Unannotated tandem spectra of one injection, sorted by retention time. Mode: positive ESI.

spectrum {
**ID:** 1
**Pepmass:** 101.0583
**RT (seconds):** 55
Peak m/z  Relative intensity
88.0239  100
90.5261  42
99.5289  45
}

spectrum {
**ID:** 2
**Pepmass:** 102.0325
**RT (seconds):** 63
Peak m/z  Relative intensity
88.0215  100
90.0483  18
}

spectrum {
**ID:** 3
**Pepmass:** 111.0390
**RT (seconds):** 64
Peak m/z  Relative intensity
74.9318  53
74.9749  60
87.0033  20
99.0123  100
102.0056  48
}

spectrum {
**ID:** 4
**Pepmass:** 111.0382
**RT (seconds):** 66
Peak m/z  Relative intensity
87.0107  83
88.0242  71
96.0048  39
99.0135  100
}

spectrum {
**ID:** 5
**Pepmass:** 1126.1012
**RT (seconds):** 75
Peak m/z  Relative intensity
146.0604  13
175.1146  11
188.0705  40
189.0698  14
205.0945  100
206.0998  15
223.1095  11
227.0793  12
235.0841  10
276.0935  11
414.2114  11
728.9481  13
789.9651  12
854.1197  12
922.0004  19
922.0366  11
924.0692  13
1122.9685  14
}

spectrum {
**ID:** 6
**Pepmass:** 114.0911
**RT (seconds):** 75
Peak m/z  Relative intensity
113.0237  26
114.0920  100
}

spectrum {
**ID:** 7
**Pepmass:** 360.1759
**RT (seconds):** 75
Peak m/z  Relative intensity
105.0375  62
140.0335  60
140.0641  32
163.0755  100
178.1131  30
184.0948  39
188.2257  18
246.9372  38
268.0308  25
288.1636  36
312.1047  45
319.0013  28
323.1797  23
330.0200  33
331.1839  31
331.2164  25
334.1970  32
345.1552  34
}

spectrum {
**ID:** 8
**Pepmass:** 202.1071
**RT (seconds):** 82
Peak m/z  Relative intensity
83.0495  69
111.0436  51
121.0639  51
122.8928  23
137.0943  16
147.0953  50
155.0776  32
162.0032  38
162.0867  53
166.8643  30
177.9862  65
183.1788  68
185.1103  12
186.1097  38
188.0674  100
}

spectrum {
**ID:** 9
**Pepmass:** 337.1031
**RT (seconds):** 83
Peak m/z  Relative intensity
121.0377  39
144.0778  31
175.1276  41
203.1082  39
205.0934  48
208.0076  28
245.0724  32
269.0698  33
274.9780  28
279.1605  36
279.8984  16
285.1208  33
303.1890  26
319.0366  31
319.2710  23
321.3238  22
335.1496  51
337.0987  100
}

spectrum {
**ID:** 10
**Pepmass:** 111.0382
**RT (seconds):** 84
Peak m/z  Relative intensity
87.0033  100
99.0084  100
102.0336  74
102.9776  32
}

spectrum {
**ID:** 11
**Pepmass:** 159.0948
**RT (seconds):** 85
Peak m/z  Relative intensity
97.9672  31
113.0617  42
113.9609  52
114.0882  63
124.0504  48
131.9734  44
141.9574  88
142.0639  62
146.9772  45
159.0913  100
}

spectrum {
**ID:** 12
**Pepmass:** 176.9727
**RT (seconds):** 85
Peak m/z  Relative intensity
113.9640  51
114.0532  37
127.9576  46
128.9558  62
131.9734  20
141.0864  100
141.9549  73
142.9728  43
143.1060  33
153.9533  40
159.0714  27
159.1065  30
159.9673  86
161.0785  39
}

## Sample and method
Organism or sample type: Homo sapiens
Mass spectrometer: maXis
Method: C18 positive ESI, maXis Q-TOF
Treatment: personal products resumed
Clinical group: healthy
Time: week 9
Material: skin swab, Arm
Study: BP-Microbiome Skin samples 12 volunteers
